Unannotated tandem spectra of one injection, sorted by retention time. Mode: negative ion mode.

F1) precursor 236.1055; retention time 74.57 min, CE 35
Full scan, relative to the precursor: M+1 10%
[174.070,1]; [192.060,100]; [207.168,3]; [208.248,2]; [218.093,82]

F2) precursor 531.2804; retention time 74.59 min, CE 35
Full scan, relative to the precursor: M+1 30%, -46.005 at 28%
[235.168,2]; [242.823,2]; [249.231,43]; [250.273,54]; [253.179,9]; [254.207,3]; [312.878,1]; [332.041,2];
[369.219,1]; [392.975,1]; [474.807,1]; [485.456,25]; [486.136,100]; [496.000,9]; [497.048,6]; [502.497,1];
[514.314,2]

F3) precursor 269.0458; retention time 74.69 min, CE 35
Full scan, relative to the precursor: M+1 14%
[107.082,2]; [116.992,3]; [148.987,28]; [150.925,18]; [158.995,5]; [180.162,3]; [181.099,4]; [183.043,13];
[184.857,5]; [197.074,6]; [201.106,24]; [207.170,5]; [223.127,5]; [225.104,100]; [226.113,7]; [227.059,22];
[241.112,11]; [251.209,17]

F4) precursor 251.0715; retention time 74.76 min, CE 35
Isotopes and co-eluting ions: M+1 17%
[149.010,1]; [179.131,2]; [194.147,1]; [206.202,1]; [207.188,9]; [208.161,4]; [209.124,1]; [221.042,1];
[222.051,4]; [223.234,5]; [224.216,1]; [251.072,100]

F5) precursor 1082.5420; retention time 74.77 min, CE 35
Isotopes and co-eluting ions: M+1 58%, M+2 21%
[306.090,100]; [605.082,88]; [757.315,28]; [963.436,31]; [994.202,15]; [1042.068,27]; [1044.797,27]

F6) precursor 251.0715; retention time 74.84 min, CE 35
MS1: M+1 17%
[180.065,1]; [193.912,1]; [204.965,1]; [207.231,6]; [208.123,4]; [208.999,1]; [221.262,1]; [223.206,6];
[224.171,1]; [233.215,1]; [251.071,100]

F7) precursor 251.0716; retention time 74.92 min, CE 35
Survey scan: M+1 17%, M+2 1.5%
[132.895,7]; [149.008,8]; [164.102,11]; [195.116,7]; [207.062,64]; [208.113,49]; [222.128,41]; [223.216,100];
[224.212,9]; [236.229,6]

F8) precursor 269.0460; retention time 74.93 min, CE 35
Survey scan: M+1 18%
[117.129,3]; [149.034,21]; [151.012,11]; [181.098,10]; [183.084,10]; [185.043,3]; [197.160,4]; [201.099,20];
[207.137,6]; [208.147,3]; [209.228,3]; [222.990,6]; [225.005,100]; [226.173,3]; [226.978,9]; [233.132,2];
[241.222,5]; [251.154,12]

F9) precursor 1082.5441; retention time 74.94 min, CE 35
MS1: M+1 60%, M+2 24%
[306.270,100]; [493.153,8]; [623.073,18]; [750.372,11]; [892.628,6]; [919.382,42]; [947.928,10]; [984.691,26];
[1036.734,16]; [1044.527,26]; [1059.078,26]

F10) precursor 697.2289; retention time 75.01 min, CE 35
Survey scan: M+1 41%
[279.235,13]; [297.314,12]; [337.768,7]; [339.185,7]; [340.144,10]; [341.204,13]; [394.965,24]; [457.176,10];
[489.255,10]; [501.225,100]; [503.153,6]; [519.322,13]; [521.335,67]; [537.164,10]; [551.175,12]; [573.137,7];
[637.605,11]; [653.264,11]

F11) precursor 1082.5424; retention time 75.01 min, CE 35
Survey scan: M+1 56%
[306.073,100]; [751.416,27]; [762.294,15]; [779.890,35]; [807.941,32]; [828.935,51]; [849.670,41]; [876.649,24];
[946.760,16]; [969.114,15]; [990.757,33]; [1004.079,27]; [1021.637,64]; [1028.531,21]; [1037.887,31]; [1064.609,39]

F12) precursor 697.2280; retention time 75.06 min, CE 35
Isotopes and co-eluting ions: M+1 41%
[297.058,7]; [311.136,15]; [341.135,14]; [395.137,16]; [409.305,8]; [415.227,7]; [457.259,11]; [459.272,9];
[471.279,12]; [501.283,100]; [503.227,8]; [519.351,13]; [521.173,85]; [537.033,8]; [551.334,15]; [651.333,6];
[653.296,22]; [661.538,6]

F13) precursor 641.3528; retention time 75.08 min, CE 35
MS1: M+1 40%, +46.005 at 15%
[211.138,3]; [252.970,2]; [361.161,1]; [537.456,1]; [554.988,1]; [567.172,1]; [595.041,4]; [597.289,4];
[605.198,2]; [623.378,100]

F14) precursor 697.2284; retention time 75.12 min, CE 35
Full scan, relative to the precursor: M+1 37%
[279.177,6]; [339.102,12]; [341.123,14]; [351.360,7]; [395.319,24]; [457.147,18]; [471.312,16]; [481.487,6];
[501.195,100]; [517.279,6]; [519.233,11]; [521.166,60]; [563.100,9]; [611.414,9]; [636.674,7]; [651.116,21];
[653.301,10]; [655.619,6]

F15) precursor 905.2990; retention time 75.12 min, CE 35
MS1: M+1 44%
[353.195,6]; [409.246,3]; [501.152,2]; [699.766,1]; [729.108,2]; [861.250,3]; [875.241,56]; [887.256,100]

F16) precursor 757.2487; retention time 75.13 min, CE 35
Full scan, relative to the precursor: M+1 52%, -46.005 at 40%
[293.301,11]; [307.198,8]; [339.151,10]; [341.058,14]; [365.362,10]; [383.207,15]; [395.127,8]; [401.228,23];
[487.126,18]; [531.256,100]; [533.087,10]; [545.394,14]; [549.296,29]; [563.143,56]; [581.149,64]; [673.162,15];
[711.101,14]; [739.285,24]

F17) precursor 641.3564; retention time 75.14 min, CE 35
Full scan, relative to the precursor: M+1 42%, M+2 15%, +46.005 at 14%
[211.146,3]; [386.944,1]; [405.358,2]; [447.100,1]; [595.396,3]; [597.391,2]; [602.708,1]; [605.265,1];
[623.397,100]

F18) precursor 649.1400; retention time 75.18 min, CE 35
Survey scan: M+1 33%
[284.149,2]; [305.219,1]; [307.364,1]; [459.281,1]; [487.094,1]; [513.045,1]; [537.500,2]; [552.390,2];
[553.431,1]; [589.154,3]; [600.127,1]; [602.350,4]; [603.009,2]; [605.190,100]; [612.564,1]; [620.788,1];
[628.179,2]; [631.333,2]

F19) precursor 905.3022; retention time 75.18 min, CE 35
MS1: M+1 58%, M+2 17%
[353.169,3]; [408.826,1]; [501.293,2]; [515.266,3]; [693.236,1]; [699.405,3]; [711.121,1]; [771.124,1];
[857.543,1]; [858.472,1]; [861.596,2]; [874.560,8]; [875.178,45]; [886.544,5]; [887.182,100]

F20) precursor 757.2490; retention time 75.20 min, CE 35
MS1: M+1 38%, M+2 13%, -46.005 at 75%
[369.064,11]; [387.278,10]; [395.214,20]; [503.327,10]; [531.290,61]; [545.355,18]; [549.143,34]; [567.083,23];
[581.218,100]; [609.056,11]; [668.105,7]; [673.321,7]; [710.696,14]; [711.404,8]; [713.154,29]; [721.116,9];
[723.445,7]; [739.212,22]

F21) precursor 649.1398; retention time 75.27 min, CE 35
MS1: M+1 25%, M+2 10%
[573.544,1]; [602.396,1]; [605.234,100]; [606.031,1]; [609.681,1]; [631.522,3]

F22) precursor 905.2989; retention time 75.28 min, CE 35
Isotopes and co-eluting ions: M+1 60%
[353.171,2]; [355.311,1]; [409.222,2]; [515.250,3]; [693.327,1]; [711.444,1]; [769.291,1]; [860.936,1];
[861.760,1]; [875.209,51]; [887.221,100]

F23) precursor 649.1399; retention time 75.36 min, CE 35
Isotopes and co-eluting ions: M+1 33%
[588.393,1]; [605.230,100]

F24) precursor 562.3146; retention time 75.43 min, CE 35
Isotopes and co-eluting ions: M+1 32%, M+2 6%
[269.113,2]; [502.261,100]

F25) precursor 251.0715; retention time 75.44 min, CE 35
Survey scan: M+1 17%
[163.071,20]; [179.191,10]; [193.116,13]; [194.191,10]; [205.005,12]; [206.192,21]; [207.132,100]; [208.182,64];
[209.060,18]; [222.074,61]; [223.082,69]; [233.152,14]; [235.185,16]

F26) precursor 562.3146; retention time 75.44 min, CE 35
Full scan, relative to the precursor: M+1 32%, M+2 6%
[269.054,55]; [277.296,1]; [278.260,1]; [311.119,2]; [413.152,2]; [431.174,12]; [443.276,1]; [502.243,100];
[503.292,54]

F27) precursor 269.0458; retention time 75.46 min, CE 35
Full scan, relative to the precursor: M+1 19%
[107.064,2]; [148.987,26]; [151.011,12]; [159.033,6]; [169.165,4]; [181.199,11]; [182.999,17]; [197.113,10];
[201.094,16]; [207.118,3]; [212.898,3]; [223.034,5]; [224.016,6]; [225.087,100]; [226.025,7]; [227.025,26];
[241.074,6]; [251.265,8]

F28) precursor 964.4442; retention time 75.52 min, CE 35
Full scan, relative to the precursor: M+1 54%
[308.213,9]; [390.429,8]; [408.264,12]; [476.298,9]; [526.423,6]; [670.152,8]; [688.330,7]; [714.105,7];
[732.011,8]; [802.307,13]; [820.498,19]; [833.474,6]; [838.432,11]; [845.427,17]; [877.321,38]; [902.432,55];
[920.348,94]; [946.320,100]

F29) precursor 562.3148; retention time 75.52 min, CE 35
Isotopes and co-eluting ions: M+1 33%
[269.043,62]; [270.186,2]; [278.345,2]; [311.057,1]; [413.355,1]; [431.210,12]; [443.111,3]; [502.259,100];
[503.299,59]; [545.463,1]

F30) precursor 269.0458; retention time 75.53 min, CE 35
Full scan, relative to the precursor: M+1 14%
[117.086,3]; [149.074,29]; [150.991,15]; [158.940,4]; [180.230,3]; [181.102,10]; [183.039,9]; [197.005,10];
[199.031,3]; [201.055,21]; [205.177,2]; [207.241,3]; [223.126,4]; [224.002,7]; [225.120,100]; [227.195,15];
[241.165,6]; [251.078,23]

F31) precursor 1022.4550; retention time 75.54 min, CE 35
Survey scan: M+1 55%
[382.058,1]; [816.423,3]; [844.476,1]; [847.361,8]; [860.454,6]; [862.251,2]; [876.481,41]; [886.515,7];
[888.446,2]; [904.365,100]; [906.395,7]; [918.463,10]; [932.529,2]; [960.509,2]; [962.299,4]; [978.163,4];
[986.402,2]; [1004.354,13]

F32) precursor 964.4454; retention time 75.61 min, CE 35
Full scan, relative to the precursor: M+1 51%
[308.081,5]; [390.393,4]; [408.283,6]; [458.238,6]; [476.230,7]; [544.210,7]; [670.361,6]; [732.125,9];
[776.445,3]; [802.483,6]; [820.391,19]; [833.562,8]; [838.344,7]; [845.459,12]; [877.391,27]; [902.473,40];
[920.416,76]; [946.400,100]

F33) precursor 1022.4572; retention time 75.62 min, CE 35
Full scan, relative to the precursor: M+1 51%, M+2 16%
[382.264,3]; [610.272,2]; [844.454,2]; [847.490,2]; [850.184,1]; [860.478,5]; [862.371,4]; [876.406,40];
[886.456,9]; [904.382,100]; [906.399,7]; [918.478,10]; [942.396,2]; [960.600,3]; [962.528,3]; [978.422,8];
[986.384,1]; [1004.418,9]

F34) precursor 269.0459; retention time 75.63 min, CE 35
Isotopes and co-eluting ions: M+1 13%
[117.146,3]; [149.015,25]; [150.971,19]; [159.036,4]; [181.151,9]; [182.927,14]; [185.066,5]; [196.055,4];
[197.108,9]; [201.059,26]; [213.107,4]; [224.186,6]; [225.112,100]; [226.267,6]; [227.114,22]; [228.206,2];
[241.214,5]; [251.145,20]

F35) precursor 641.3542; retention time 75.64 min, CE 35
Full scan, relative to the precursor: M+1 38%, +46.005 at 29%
[211.146,4]; [212.002,5]; [387.329,4]; [388.362,3]; [406.188,1]; [430.411,2]; [448.288,4]; [526.234,1];
[574.146,2]; [596.368,1]; [598.378,4]; [606.028,1]; [624.414,100]; [633.143,1]

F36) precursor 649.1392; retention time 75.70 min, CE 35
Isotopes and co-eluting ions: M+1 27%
[313.130,5]; [394.403,3]; [456.406,2]; [466.342,3]; [564.217,2]; [583.285,2]; [585.102,2]; [589.439,3];
[590.737,2]; [605.128,100]; [608.785,2]; [613.461,2]; [614.298,2]; [618.121,3]; [626.310,3]; [629.164,2];
[631.023,5]; [639.683,2]

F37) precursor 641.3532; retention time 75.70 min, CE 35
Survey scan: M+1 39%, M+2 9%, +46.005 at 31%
[211.153,2]; [212.225,2]; [387.430,3]; [388.383,1]; [430.316,2]; [447.214,2]; [448.144,3]; [595.945,1];
[598.340,1]; [610.443,1]; [624.396,100]

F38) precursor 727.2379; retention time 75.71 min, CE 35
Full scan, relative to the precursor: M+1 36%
[255.931,5]; [341.116,11]; [353.158,9]; [371.154,8]; [395.244,17]; [457.349,5]; [489.082,7]; [501.221,100];
[514.709,5]; [515.359,7]; [519.175,21]; [533.218,12]; [537.306,12]; [551.255,100]; [663.055,7]; [683.286,11];
[708.768,7]; [709.500,8]

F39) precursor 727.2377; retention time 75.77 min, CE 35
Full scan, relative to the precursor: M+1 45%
[256.004,4]; [309.116,4]; [311.150,5]; [341.215,9]; [353.174,10]; [371.194,12]; [395.229,12]; [409.186,6];
[457.239,11]; [501.199,100]; [515.301,12]; [519.209,20]; [533.276,10]; [537.272,11]; [551.176,94]; [642.989,4];
[683.187,8]; [709.117,15]

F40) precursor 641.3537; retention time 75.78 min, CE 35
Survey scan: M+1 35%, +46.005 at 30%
[211.129,3]; [387.317,3]; [405.416,1]; [429.292,2]; [447.235,3]; [597.373,1]; [605.317,1]; [623.310,100]

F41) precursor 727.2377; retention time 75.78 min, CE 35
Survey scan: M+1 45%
[341.241,8]; [353.158,11]; [371.188,10]; [395.164,14]; [457.187,7]; [489.174,4]; [501.220,100]; [502.212,26];
[503.234,4]; [515.163,11]; [519.194,18]; [520.307,5]; [533.206,11]; [537.262,12]; [551.170,84]; [552.322,21];
[683.211,9]; [709.111,12]

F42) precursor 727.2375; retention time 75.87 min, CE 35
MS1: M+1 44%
[311.179,4]; [341.237,6]; [353.117,13]; [371.143,11]; [395.248,12]; [409.249,5]; [417.239,4]; [457.308,8];
[489.287,5]; [501.263,100]; [515.202,11]; [519.252,20]; [533.236,14]; [537.110,12]; [551.209,99]; [643.132,4];
[683.271,15]; [709.199,15]

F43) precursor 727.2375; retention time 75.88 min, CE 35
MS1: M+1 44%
[340.293,5]; [341.270,10]; [353.175,13]; [371.102,11]; [395.184,16]; [409.217,7]; [457.194,6]; [501.198,100];
[502.167,25]; [515.237,10]; [519.155,20]; [520.222,5]; [533.128,12]; [537.198,13]; [551.185,89]; [552.263,19];
[683.275,11]; [709.122,11]

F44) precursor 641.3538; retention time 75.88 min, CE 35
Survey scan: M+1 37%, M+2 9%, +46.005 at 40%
[211.207,4]; [387.429,3]; [405.248,1]; [429.521,1]; [447.275,2]; [597.385,3]; [623.428,100]

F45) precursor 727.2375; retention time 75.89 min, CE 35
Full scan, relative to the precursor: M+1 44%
[341.188,9]; [372.207,7]; [395.126,9]; [396.200,12]; [490.196,7]; [501.174,42]; [502.170,100]; [503.149,32];
[519.460,8]; [520.245,19]; [534.161,8]; [538.179,17]; [551.193,23]; [552.250,70]; [553.280,36]; [684.153,9];
[685.255,7]; [710.203,9]

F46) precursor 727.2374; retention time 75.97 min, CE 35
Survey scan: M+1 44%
[341.239,12]; [342.169,11]; [355.207,9]; [395.308,14]; [396.178,13]; [501.140,40]; [502.154,100]; [503.320,56];
[516.287,9]; [520.185,23]; [534.268,10]; [551.209,20]; [552.244,66]; [553.271,63]; [684.196,11]; [685.243,16];
[710.359,14]; [711.207,10]

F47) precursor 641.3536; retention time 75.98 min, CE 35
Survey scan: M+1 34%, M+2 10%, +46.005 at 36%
[211.231,4]; [387.380,3]; [429.203,2]; [447.226,2]; [597.331,2]; [623.359,100]

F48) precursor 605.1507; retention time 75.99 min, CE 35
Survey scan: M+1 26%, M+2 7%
[268.031,1]; [269.087,100]; [293.062,1]; [311.211,5]; [443.176,4]; [455.260,3]; [473.290,30]; [545.198,30];
[563.237,70]

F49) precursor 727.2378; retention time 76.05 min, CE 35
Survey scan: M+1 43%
[353.295,11]; [354.275,9]; [395.290,8]; [396.240,14]; [458.203,8]; [501.253,46]; [502.236,100]; [503.232,25];
[516.226,15]; [519.263,10]; [520.252,24]; [534.272,10]; [538.186,16]; [551.215,35]; [552.266,75]; [553.302,25];
[684.291,18]; [710.159,10]

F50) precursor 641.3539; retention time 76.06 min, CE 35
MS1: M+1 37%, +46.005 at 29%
[211.268,3]; [387.449,1]; [388.337,3]; [447.160,1]; [448.297,3]; [598.410,2]; [624.349,100]

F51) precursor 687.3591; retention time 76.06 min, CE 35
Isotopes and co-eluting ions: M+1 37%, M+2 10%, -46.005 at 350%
[249.104,7]; [255.232,33]; [256.307,28]; [279.185,100]; [280.287,32]; [281.350,20]; [455.527,11]; [457.471,6];
[459.361,7]; [543.125,9]; [580.026,8]; [593.165,9]; [619.345,9]; [641.194,24]; [643.318,28]; [664.926,16];
[667.143,9]; [669.238,38]

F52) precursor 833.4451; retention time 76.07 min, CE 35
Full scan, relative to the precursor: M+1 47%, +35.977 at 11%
[234.227,1]; [260.115,32]; [303.222,10]; [304.174,2]; [321.198,100]; [322.152,1]; [345.366,2]; [347.380,3];
[363.035,2]; [539.398,6]; [540.386,3]; [565.534,2]; [583.221,10]; [601.277,3]; [772.561,1]; [786.800,1];
[814.913,4]; [815.521,69]

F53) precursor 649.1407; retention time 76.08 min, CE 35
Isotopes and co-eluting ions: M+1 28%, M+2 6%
[467.532,2]; [485.132,3]; [509.372,3]; [550.513,3]; [559.245,4]; [560.391,2]; [563.094,2]; [565.002,3];
[577.195,2]; [587.587,3]; [589.291,2]; [602.481,4]; [603.544,2]; [605.204,100]; [607.454,2]; [614.176,3];
[618.587,3]; [631.294,8]

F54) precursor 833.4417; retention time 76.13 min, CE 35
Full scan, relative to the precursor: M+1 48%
[235.869,1]; [249.287,1]; [260.228,36]; [303.159,14]; [304.083,2]; [321.217,100]; [345.232,2]; [347.303,3];
[539.407,4]; [540.350,2]; [565.395,3]; [583.330,6]; [601.352,2]; [815.386,85]

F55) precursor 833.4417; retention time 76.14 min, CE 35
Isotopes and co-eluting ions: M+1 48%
[260.214,42]; [261.222,20]; [303.369,8]; [304.297,8]; [321.182,80]; [322.276,47]; [345.300,2]; [347.384,3];
[526.434,1]; [539.560,2]; [540.349,4]; [541.381,1]; [583.233,1]; [584.453,5]; [601.570,2]; [602.365,3];
[815.517,20]; [816.520,100]

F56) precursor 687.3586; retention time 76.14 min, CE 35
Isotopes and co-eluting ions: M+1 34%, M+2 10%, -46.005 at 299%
[256.221,23]; [280.215,100]; [423.491,15]; [424.343,17]; [425.278,8]; [447.238,9]; [471.068,6]; [487.030,6];
[527.340,8]; [533.152,8]; [543.263,7]; [580.532,6]; [601.748,6]; [603.778,7]; [607.242,8]; [623.397,14];
[641.527,21]; [643.514,12]

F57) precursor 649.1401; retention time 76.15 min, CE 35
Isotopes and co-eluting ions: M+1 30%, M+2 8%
[195.982,2]; [290.932,2]; [347.373,2]; [361.125,2]; [385.830,2]; [459.847,2]; [504.979,2]; [534.549,2];
[550.962,2]; [554.156,1]; [572.745,2]; [577.288,2]; [587.170,2]; [588.381,3]; [605.211,100]; [607.247,4];
[613.073,2]; [630.738,9]

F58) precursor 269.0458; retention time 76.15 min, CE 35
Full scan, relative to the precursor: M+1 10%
[116.987,2]; [148.982,27]; [151.022,15]; [159.142,6]; [180.143,2]; [181.064,10]; [183.039,15]; [185.028,2];
[197.081,7]; [201.104,20]; [207.239,5]; [223.131,3]; [224.152,5]; [225.090,100]; [226.189,5]; [227.116,19];
[241.080,5]; [251.249,11]

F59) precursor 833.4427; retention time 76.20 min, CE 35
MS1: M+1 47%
[249.083,1]; [260.184,38]; [303.322,12]; [304.209,3]; [321.218,100]; [345.230,1]; [347.227,2]; [539.301,5];
[540.282,3]; [565.147,1]; [583.329,4]; [601.460,3]; [815.359,78]

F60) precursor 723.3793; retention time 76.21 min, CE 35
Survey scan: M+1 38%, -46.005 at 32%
[397.180,16]; [415.192,2]; [455.894,1]; [623.265,2]; [650.302,1]; [676.680,15]; [677.324,100]; [679.072,2];
[704.323,1]

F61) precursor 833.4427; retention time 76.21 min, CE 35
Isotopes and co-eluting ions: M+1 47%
[236.185,1]; [260.203,38]; [261.237,17]; [303.167,12]; [304.298,9]; [321.173,99]; [322.362,59]; [345.155,3];
[346.369,2]; [347.277,3]; [539.533,2]; [540.442,7]; [541.325,1]; [565.408,2]; [583.222,3]; [584.300,5];
[815.494,32]; [816.481,100]

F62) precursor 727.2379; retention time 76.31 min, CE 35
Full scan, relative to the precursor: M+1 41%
[341.260,11]; [351.247,7]; [353.072,10]; [355.182,7]; [371.163,13]; [395.201,17]; [457.297,10]; [489.278,8];
[501.257,91]; [503.260,5]; [515.304,12]; [519.236,25]; [533.329,15]; [537.253,12]; [551.287,100]; [680.181,27];
[683.156,20]; [709.269,7]

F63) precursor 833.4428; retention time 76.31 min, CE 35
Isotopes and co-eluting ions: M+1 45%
[260.200,35]; [261.239,15]; [303.291,13]; [304.318,7]; [305.210,3]; [321.204,100]; [322.218,57]; [347.060,3];
[348.286,3]; [540.296,4]; [541.393,3]; [565.397,2]; [583.275,2]; [584.373,4]; [602.231,3]; [815.445,21];
[816.428,95]; [817.492,2]

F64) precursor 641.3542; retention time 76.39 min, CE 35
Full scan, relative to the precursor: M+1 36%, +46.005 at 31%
[211.198,3]; [387.349,3]; [405.397,2]; [429.228,2]; [447.220,4]; [597.493,1]; [623.374,100]

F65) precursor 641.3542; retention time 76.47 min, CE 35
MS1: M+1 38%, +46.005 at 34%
[211.186,3]; [387.286,3]; [405.312,2]; [429.187,2]; [447.234,4]; [597.284,3]; [623.339,100]

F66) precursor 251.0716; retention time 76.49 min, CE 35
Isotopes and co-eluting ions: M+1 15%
[163.149,6]; [180.056,5]; [181.069,8]; [189.141,11]; [206.107,12]; [207.205,100]; [208.115,54]; [208.990,19];
[222.225,38]; [223.177,57]; [224.020,21]; [235.033,11]; [236.002,6]

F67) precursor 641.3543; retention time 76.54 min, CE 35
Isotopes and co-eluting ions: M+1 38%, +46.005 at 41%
[211.121,4]; [387.434,4]; [429.202,1]; [447.272,2]; [597.531,1]; [605.362,1]; [623.305,100]

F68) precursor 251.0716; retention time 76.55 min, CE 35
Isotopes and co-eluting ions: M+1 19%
[149.082,13]; [193.065,18]; [207.113,63]; [208.080,51]; [209.180,10]; [222.140,38]; [223.009,100]; [233.202,7];
[235.093,12]

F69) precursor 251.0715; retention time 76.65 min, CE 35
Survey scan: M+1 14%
[149.104,15]; [152.061,15]; [179.074,7]; [180.197,5]; [183.011,7]; [192.941,5]; [207.023,83]; [208.072,44];
[209.179,30]; [222.164,68]; [223.147,100]; [232.087,6]; [233.099,14]

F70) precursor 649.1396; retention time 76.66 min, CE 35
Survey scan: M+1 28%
[588.108,2]; [605.152,100]; [606.173,1]

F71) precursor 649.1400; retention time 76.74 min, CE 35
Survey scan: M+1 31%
[587.351,1]; [603.086,4]; [605.253,100]; [606.875,1]; [610.217,1]; [612.290,1]; [631.390,1]

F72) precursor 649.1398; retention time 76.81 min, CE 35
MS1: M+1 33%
[605.184,100]

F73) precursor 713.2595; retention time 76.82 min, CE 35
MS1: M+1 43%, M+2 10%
[207.131,3]; [296.252,1]; [297.208,2]; [311.265,3]; [343.293,4]; [367.317,1]; [369.233,19]; [383.225,6];
[490.462,1]; [504.236,1]; [505.237,88]; [506.325,2]; [519.321,25]; [523.264,9]; [537.227,100]; [538.398,1];
[551.293,5]; [698.142,9]

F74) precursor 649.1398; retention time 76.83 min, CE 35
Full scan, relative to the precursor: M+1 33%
[284.876,1]; [391.369,2]; [461.327,1]; [480.374,2]; [517.081,2]; [577.123,1]; [587.116,2]; [603.438,5];
[604.215,2]; [606.224,100]; [613.650,2]; [628.616,4]; [632.052,4]; [634.426,1]

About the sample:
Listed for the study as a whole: Petroselinum crispum, blank sample
MS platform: LTQ-FT (Thermo Fisher Scientific)
Sample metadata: cultivar: Paramount; treatment: greenhouse grown; tissue: shoot
Dataset: LC-MS analysis of parsley
